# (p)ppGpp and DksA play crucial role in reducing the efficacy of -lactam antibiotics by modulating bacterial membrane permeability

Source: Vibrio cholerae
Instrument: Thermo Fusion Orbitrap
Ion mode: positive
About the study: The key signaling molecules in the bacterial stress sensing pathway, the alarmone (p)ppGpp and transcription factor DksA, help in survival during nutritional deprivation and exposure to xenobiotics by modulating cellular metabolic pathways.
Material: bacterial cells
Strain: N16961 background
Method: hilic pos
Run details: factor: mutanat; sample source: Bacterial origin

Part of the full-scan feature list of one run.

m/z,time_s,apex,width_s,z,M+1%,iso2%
882.4989,195,1.2e4,7,-,-,-
836.6460,195,1.2e4,12,-,-,-
203.0855,195,1.2e4,48,-,-,-
271.8058,195,1.2e4,12,-,-,-
298.0968,195,1.1e4,19,-,-,-
821.7079,195,1.1e4,14,-,-,-
502.2436,195,1.1e4,32,-,-,-
302.2326,195,1.1e4,26,-,-,-
775.8549,195,1.1e4,12,-,-,-
861.5700,195,1.0e4,9,-,-,-
794.7872,195,1.0e4,11,-,-,-
228.0978,195,9.8e3,16,-,-,-
880.5017,195,9.7e3,7,-,-,-
864.5282,195,9.7e3,9,-,-,-
800.7787,195,9.5e3,35,-,-,-
199.1693,195,9.2e3,118,-,-,-
847.5929,195,9.2e3,7,-,-,-
413.2170,195,9.1e3,44,-,-,-
302.7456,195,9.0e3,7,-,-,-
275.0987,195,8.7e3,18,-,-,-
758.2217,195,8.7e3,51,-,-,-
98.9189,195,8.6e3,60,-,-,-
824.6666,195,8.5e3,19,-,-,-
262.1802,195,8.5e3,46,-,-,-
779.8493,195,8.2e3,32,-,-,-
306.2639,195,7.5e3,65,-,-,-
226.1590,195,7.0e3,26,-,-,-
721.5067,195,6.7e3,21,-,-,-
701.4095,195,6.0e3,16,-,-,-
139.0695,195,5.4e3,32,-,-,-
260.7608,197,5.6e4,11,-,-,-
336.6906,197,5.3e4,11,-,-,-
320.7165,197,3.9e4,9,-,-,-
246.7839,197,2.7e4,11,-,-,-
318.7195,197,2.6e4,11,-,-,-
412.6206,197,2.4e4,9,-,-,-
396.6466,197,2.2e4,9,-,-,-
468.5818,197,2.2e4,11,-,-,-
322.7139,197,2.0e4,11,-,-,-
363.7097,197,1.7e4,11,-,-,-
340.6855,197,1.6e4,9,-,-,-
289.7772,197,1.6e4,57,-,-,-
347.7358,197,1.4e4,11,-,-,-
544.5118,197,1.3e4,7,-,-,-
414.6182,197,1.3e4,7,-,-,-
392.6520,197,1.3e4,9,-,-,-
345.7385,197,1.1e4,14,-,-,-
452.6078,197,1.1e4,7,-,-,-
857.5757,197,1.1e4,5,-,-,-
454.6051,197,1.1e4,7,-,-,-
466.5845,197,1.0e4,7,-,-,-
378.6753,197,1.0e4,7,-,-,-
282.2217,197,1.0e4,274,-,-,-
437.6424,197,9.9e3,19,-,-,-
560.4854,197,9.2e3,9,-,-,-
421.6685,197,9.1e3,7,-,-,-
365.7072,197,9.0e3,7,-,-,-
866.5252,197,8.8e3,7,-,-,-
419.6709,197,8.7e3,7,-,-,-
497.5981,197,7.9e3,7,-,-,-
495.6006,197,7.4e3,7,-,-,-
252.1806,197,7.3e3,72,-,-,-
780.8105,197,6.2e3,19,-,-,-
813.7199,197,5.9e3,7,-,-,-
74.0602,199,5.7e4,11,-,-,-
348.3108,199,2.3e4,9,-,-,-
488.5506,199,9.6e3,7,-,-,-
288.1189,199,7.1e3,12,-,-,-
156.9840,199,5.7e3,16,-,-,-
100.0758,199,5.5e3,46,-,-,-
380.1313,201,6.3e4,7,-,-,-
514.8649,201,2.8e4,9,-,-,-
604.7715,201,2.0e4,5,-,-,-
532.8363,201,1.7e4,9,-,-,-
200.1646,201,1.4e4,16,-,-,-
516.8624,201,1.2e4,9,-,-,-
418.9324,202,5.8e4,30,1,14,48
530.8388,202,3.0e4,12,-,-,-
528.8416,202,2.6e4,14,-,-,-
445.9514,202,2.4e4,28,-,-,-
512.8676,202,2.2e4,11,-,-,-
220.1179,202,1.8e4,9,-,-,-
454.9090,202,1.6e4,32,-,-,-
456.9063,202,1.4e4,18,-,-,-
402.9585,202,1.1e4,30,-,-,-
872.8521,202,1.1e4,14,-,-,-
856.8778,202,9.9e3,25,-,-,-
216.0979,202,7.8e3,21,-,-,-
113.0598,202,5.5e3,48,-,-,-
707.0158,204,4.0e4,25,1,23,74
407.9955,204,2.9e4,30,-,-,-
798.9197,204,2.2e4,25,-,-,-
366.9998,204,2.2e4,28,-,-,-
796.9223,204,1.7e4,26,-,-,-
438.9353,204,1.0e4,26,-,-,-
359.2288,204,9.7e3,9,-,-,-
494.8622,204,8.5e3,26,-,-,-
366.0060,204,8.0e3,21,-,-,-
187.1264,204,6.5e3,193,-,-,-
722.9897,206,7.3e4,25,1,28,94
329.0258,206,3.5e4,26,-,-,-
313.1254,206,3.1e4,25,-,-,-
202.2141,206,2.3e4,16,-,-,-
137.0652,206,2.2e4,9,-,-,-
201.4183,206,2.2e4,16,-,-,-
202.9464,206,2.1e4,14,-,-,-
726.9839,206,1.9e4,25,-,-,-
137.4732,206,1.7e4,14,-,-,-
404.1426,206,1.7e4,25,-,-,-
635.0802,206,1.6e4,23,-,-,-
390.1620,206,1.6e4,26,-,-,-
496.1786,206,1.5e4,9,-,-,-
136.6205,206,1.5e4,12,-,-,-
308.4790,206,1.4e4,14,-,-,-
202.3489,206,1.4e4,16,-,-,-
590.1357,206,1.3e4,19,-,-,-
305.6188,206,1.2e4,14,-,-,-
782.9459,206,1.1e4,23,-,-,-
977.0941,206,1.1e4,19,-,-,-
307.1118,206,1.1e4,16,-,-,-
634.0865,206,9.1e3,19,-,-,-
384.9718,206,8.6e3,26,-,-,-
269.1417,206,8.4e3,19,-,-,-
784.9428,206,7.6e3,23,-,-,-
306.9935,206,7.0e3,19,-,-,-
323.0388,208,6.5e4,23,-,-,-
597.1067,208,5.7e4,21,-,-,-
553.1638,208,4.9e4,16,1,23,-
137.0257,208,2.0e4,9,-,-,-
300.1376,208,1.9e4,28,-,-,-
202.0124,208,1.9e4,7,-,-,-
202.2066,208,1.8e4,14,-,-,-
991.0708,208,1.8e4,21,-,-,-
361.1395,208,1.7e4,11,-,-,-
485.2576,208,1.7e4,150,-,-,-
202.1515,208,1.5e4,9,-,-,-
865.1874,208,1.5e4,14,-,-,-
296.2100,208,1.4e4,14,-,-,-
136.9517,208,1.3e4,19,-,-,-
800.9170,208,1.3e4,23,-,-,-
312.1303,208,1.3e4,21,-,-,-
780.9484,208,1.2e4,25,-,-,-
975.0965,208,1.1e4,16,-,-,-
137.0302,208,1.1e4,12,-,-,-
629.0756,208,1.0e4,12,-,-,-
109.0761,208,9.7e3,165,-,-,-
137.0637,208,9.7e3,19,-,-,-
564.3379,208,9.7e3,145,-,-,-
329.1458,208,8.1e3,21,-,-,-
269.0328,208,8.1e3,9,-,-,-
325.0372,208,6.5e3,21,-,-,-
574.1126,208,6.3e3,16,-,-,-
306.7293,208,6.2e3,23,-,-,-
522.5971,208,6.0e3,14,-,-,-
752.0061,208,5.9e3,16,-,-,-
313.0521,208,5.7e3,10,-,-,-
572.1248,208,5.2e3,14,-,-,-
102.0914,209,6.9e4,25,-,-,-
365.0026,209,5.7e4,28,-,-,-
158.1539,209,4.8e4,16,1,10,-
919.1357,209,4.6e4,19,1,33,-
591.1196,209,4.1e4,17,1,24,-
153.0407,209,2.7e4,12,-,-,-
119.0353,209,1.9e4,19,-,-,-
610.1843,209,1.5e4,53,-,-,-
304.0444,209,1.4e4,21,-,-,-
262.0337,209,1.2e4,23,-,-,-
360.9947,209,1.1e4,16,-,-,-
361.2082,209,1.1e4,10,-,-,-
310.0395,209,1.1e4,19,-,-,-
137.0287,209,8.5e3,12,-,-,-
653.0350,209,8.1e3,16,-,-,-
137.0618,209,7.6e3,7,-,-,-
323.2987,209,7.4e3,124,-,-,-
383.9772,209,6.3e3,25,-,-,-
343.1361,209,6.0e3,16,-,-,-
617.1940,209,5.7e3,12,-,-,-
199.0011,209,5.7e3,14,-,-,-
123.1169,209,5.3e3,11,-,-,-
203.1773,211,6.9e4,10,1,10,-
292.0733,211,5.7e4,25,-,-,-
224.0778,211,3.8e4,21,-,-,-
266.0884,211,2.7e4,25,-,-,-
901.1645,211,2.6e4,16,1,44,42
881.1613,211,1.4e4,17,-,-,-
676.0761,211,1.4e4,21,-,-,-
202.1482,211,9.8e3,12,-,-,-
158.0965,211,9.6e3,280,-,-,-
282.0834,211,9.3e3,19,-,-,-
218.1540,211,7.2e3,65,-,-,-
711.0105,211,6.8e3,19,-,-,-
263.1103,211,6.4e3,16,-,-,-
306.3002,211,6.3e3,32,-,-,-
326.1288,211,5.8e3,16,-,-,-
744.9715,211,5.7e3,17,-,-,-
746.9687,211,5.6e3,21,-,-,-
633.0833,213,4.1e4,23,-,-,-
918.1412,213,3.1e4,19,-,-,-
573.1091,213,3.0e4,21,-,-,-
202.1458,213,2.6e4,12,-,-,-
137.0262,213,2.5e4,14,-,-,-
993.0685,213,1.7e4,21,1,56,-
843.2053,213,1.2e4,17,-,-,-
534.1690,213,1.2e4,19,-,-,-
269.0345,213,1.0e4,19,-,-,-
292.0672,213,9.2e3,19,-,-,-
492.1586,213,7.7e3,16,-,-,-
269.1442,213,7.4e3,7,-,-,-
976.0984,213,5.7e3,16,-,-,-
284.0989,215,3.4e4,23,-,-,-
315.1491,215,2.0e4,23,-,-,-
279.0842,215,1.7e4,17,-,-,-
289.0544,215,1.1e4,25,-,-,-
392.0216,215,1.0e4,26,-,-,-
283.0674,215,9.1e3,17,-,-,-
318.2275,215,7.4e3,18,-,-,-
159.1128,215,5.6e3,11,-,-,-
322.0548,216,3.3e4,23,-,-,-
385.3426,216,2.9e4,9,-,-,-
651.0365,216,2.8e4,21,1,25,-
535.1534,216,2.7e4,21,-,-,-
578.1258,216,1.8e4,21,-,-,-
137.1399,216,1.3e4,17,-,-,-
307.3593,216,7.1e3,16,-,-,-
992.0730,216,6.8e3,17,-,-,-
159.0278,216,6.7e3,21,-,-,-
136.9528,216,6.3e3,12,-,-,-
455.1654,216,6.1e3,17,-,-,-
253.0568,216,5.6e3,14,-,-,-
269.3468,216,5.2e3,16,-,-,-
325.1255,218,3.3e4,21,-,-,-
110.0350,218,1.9e4,25,-,-,-
635.0633,218,1.5e4,21,-,-,-
320.2877,218,8.5e3,285,-,-,-
324.0424,218,7.9e3,25,-,-,-
367.0562,218,7.6e3,17,-,-,-
233.1496,220,4.7e4,12,-,-,-
328.1381,220,1.5e4,14,-,-,-
139.0462,220,7.0e3,21,-,-,-
242.1387,222,1.4e4,30,-,-,-
203.1390,222,7.4e3,7,-,-,-
162.0761,223,3.1e4,12,-,-,-
800.1070,223,3.0e4,9,-,-,-
442.1196,223,2.1e4,12,-,-,-
802.1040,223,1.4e4,7,-,-,-
492.8649,223,9.5e3,14,-,-,-
429.9775,223,8.5e3,14,-,-,-
532.0260,225,1.9e4,9,-,-,-
605.9586,225,1.8e4,11,-,-,-
607.9557,225,1.3e4,9,-,-,-
589.9846,225,1.2e4,9,-,-,-
604.7715,225,1.1e4,11,-,-,-
496.0493,225,1.0e4,9,-,-,-
516.8622,225,9.6e3,11,-,-,-
144.0656,225,9.2e3,7,-,-,-
314.0917,225,8.4e3,23,-,-,-
534.0230,225,8.3e3,7,-,-,-
602.7741,225,8.2e3,18,-,-,-
662.7304,225,7.9e3,7,-,-,-
606.7692,225,7.6e3,12,-,-,-
588.7975,225,7.4e3,11,-,-,-
678.7037,225,7.4e3,7,-,-,-
681.8883,225,7.3e3,7,-,-,-
216.1594,225,6.9e3,18,-,-,-
480.0754,225,6.8e3,12,-,-,-
458.9038,225,5.3e3,14,-,-,-
258.1700,227,5.2e4,12,1,15,-
298.1147,227,3.0e4,25,-,-,-
336.0706,227,1.4e4,16,-,-,-
189.0870,227,7.4e3,9,-,-,-
680.7015,227,5.6e3,11,-,-,-
86.0602,227,5.3e3,23,-,-,-
166.0724,229,7.5e3,21,-,-,-
183.0625,230,4.7e4,18,-,-,-
184.0466,230,1.7e4,18,-,-,-
415.8049,230,1.4e4,16,-,-,-
210.0622,230,1.4e4,19,-,-,-
181.0468,230,1.3e4,18,-,-,-
227.0429,230,1.3e4,12,-,-,-
337.8778,230,1.1e4,16,-,-,-
197.1146,230,8.4e3,16,-,-,-
308.0579,230,7.4e3,16,-,-,-
236.1572,230,7.2e3,14,-,-,-
167.0815,230,6.8e3,11,-,-,-
269.2113,230,6.0e3,34,-,-,-
364.8968,230,5.9e3,14,-,-,-
221.0184,230,5.2e3,14,-,-,-
341.0621,232,8.2e4,14,1,16,8
303.1062,232,6.9e4,14,1,10,-
484.2542,232,4.7e4,179,-,-,-
191.0096,232,2.6e4,18,-,-,-
397.8337,232,2.4e4,16,-,-,-
395.8365,232,1.8e4,16,-,-,-
182.0785,232,1.7e4,18,-,-,-
490.9246,232,1.3e4,14,-,-,-
167.0676,232,1.0e4,18,-,-,-
457.1094,232,9.2e3,12,-,-,-
257.9426,232,8.7e3,18,-,-,-
472.9534,232,8.0e3,11,-,-,-
247.9713,232,7.3e3,11,-,-,-
543.7017,232,6.6e3,12,-,-,-
474.9508,232,6.4e3,9,-,-,-
440.8266,232,6.4e3,11,-,-,-
414.9947,232,6.0e3,11,-,-,-
473.7637,232,5.6e3,9,-,-,-
153.0538,234,4.7e4,19,-,-,-
210.1098,234,3.5e4,19,-,-,-
168.0516,234,3.5e4,19,-,-,-
413.8077,234,3.0e4,16,-,-,-
211.9945,234,2.6e4,16,-,-,-
411.8104,234,2.3e4,18,-,-,-
325.0882,234,2.0e4,14,-,-,-
248.0181,234,2.0e4,16,-,-,-
154.0836,234,1.5e4,20,-,-,-
153.0407,234,1.4e4,21,-,-,-
488.9273,234,1.3e4,14,-,-,-
545.6988,234,1.1e4,14,-,-,-
563.6702,234,1.1e4,14,-,-,-
156.0516,234,1.1e4,20,-,-,-
399.8311,234,1.0e4,16,-,-,-
339.8751,234,9.7e3,16,-,-,-
263.9451,234,8.0e3,12,-,-,-
334.1763,234,8.0e3,30,-,-,-
471.7663,234,7.5e3,14,-,-,-
306.1171,234,7.1e3,11,-,-,-
637.6029,234,6.9e3,11,-,-,-
438.8294,234,6.5e3,11,-,-,-
565.6675,234,5.7e3,12,-,-,-
695.5611,234,5.2e3,9,-,-,-
121.0860,236,4.4e4,51,-,-,-
155.0676,236,2.3e4,21,-,-,-
561.6728,236,1.3e4,14,-,-,-
219.0027,236,1.2e4,18,-,-,-
290.0860,236,9.4e3,18,-,-,-
547.6963,236,9.0e3,16,-,-,-
379.9926,236,8.2e3,16,-,-,-
140.0567,236,7.2e3,16,-,-,-
485.7431,236,6.4e3,12,-,-,-
287.1113,236,6.3e3,9,-,-,-
559.6755,236,5.9e3,12,-,-,-
135.0302,236,5.7e3,14,-,-,-
487.7404,238,7.6e3,16,-,-,-
301.1411,238,6.8e3,23,-,-,-
282.2792,238,6.7e3,80,-,-,-
200.1838,238,5.8e3,19,-,-,-
639.6003,238,5.6e3,11,-,-,-
260.1605,239,3.2e4,23,1,10,-
334.3034,239,9.4e3,267,-,-,-
269.1073,239,8.9e3,16,-,-,-
635.6055,239,5.6e3,12,-,-,-
417.9486,239,5.5e3,12,-,-,-
123.0792,241,4.2e4,243,-,-,-
255.2431,241,7.8e3,154,-,-,-
906.3866,241,7.5e3,41,-,-,-
354.2258,241,7.5e3,179,-,-,-
134.0635,241,7.0e3,125,-,-,-
159.1128,241,6.1e3,37,-,-,-
299.0541,241,5.5e3,60,-,-,-
300.1377,243,3.7e4,28,-,-,-
680.4803,243,2.9e4,96,-,-,-
136.0216,243,2.0e4,228,-,-,-
305.2687,243,2.0e4,297,1,26,-
395.1424,243,1.7e4,7,-,-,-
857.5756,243,1.0e4,39,-,-,-
291.7748,243,8.2e3,51,-,-,-
847.5931,243,7.8e3,39,-,-,-
284.2948,243,7.7e3,108,-,-,-
268.8314,243,6.9e3,41,-,-,-
184.1808,243,6.8e3,69,-,-,-
813.7198,243,6.6e3,30,-,-,-
303.1664,243,6.3e3,7,-,-,-
102.0340,243,6.0e3,21,-,-,-
219.1340,243,5.9e3,11,-,-,-
974.1303,243,5.5e3,34,-,-,-
250.2013,245,5.7e4,345,-,-,-
96.9219,245,2.3e4,64,-,-,-
273.8031,245,1.1e4,50,-,-,-
684.2030,245,1.0e4,124,-,-,-
818.3594,245,9.8e3,73,-,-,-
759.2225,245,7.2e3,53,-,-,-
884.4968,245,6.9e3,37,-,-,-
222.7960,245,6.0e3,14,-,-,-
328.8994,245,5.7e3,32,-,-,-
950.2431,245,5.5e3,20,-,-,-
273.1673,245,5.5e3,30,-,-,-
138.0662,246,6.1e4,274,-,-,-
114.8939,246,5.5e4,62,-,-,-
318.7195,246,3.0e4,48,-,-,-
244.7869,246,2.9e4,57,-,-,-
194.1386,246,1.4e4,11,-,-,-
663.4537,246,1.3e4,82,-,-,-
885.4572,246,1.3e4,30,-,-,-
378.6753,246,1.2e4,48,-,-,-
845.5961,246,1.2e4,35,-,-,-
836.6464,246,1.1e4,39,-,-,-
822.6695,246,1.0e4,48,-,-,-
901.4316,246,1.0e4,32,-,-,-
862.5311,246,9.6e3,35,-,-,-
878.5052,246,9.1e3,37,-,-,-
423.6657,246,8.9e3,53,-,-,-
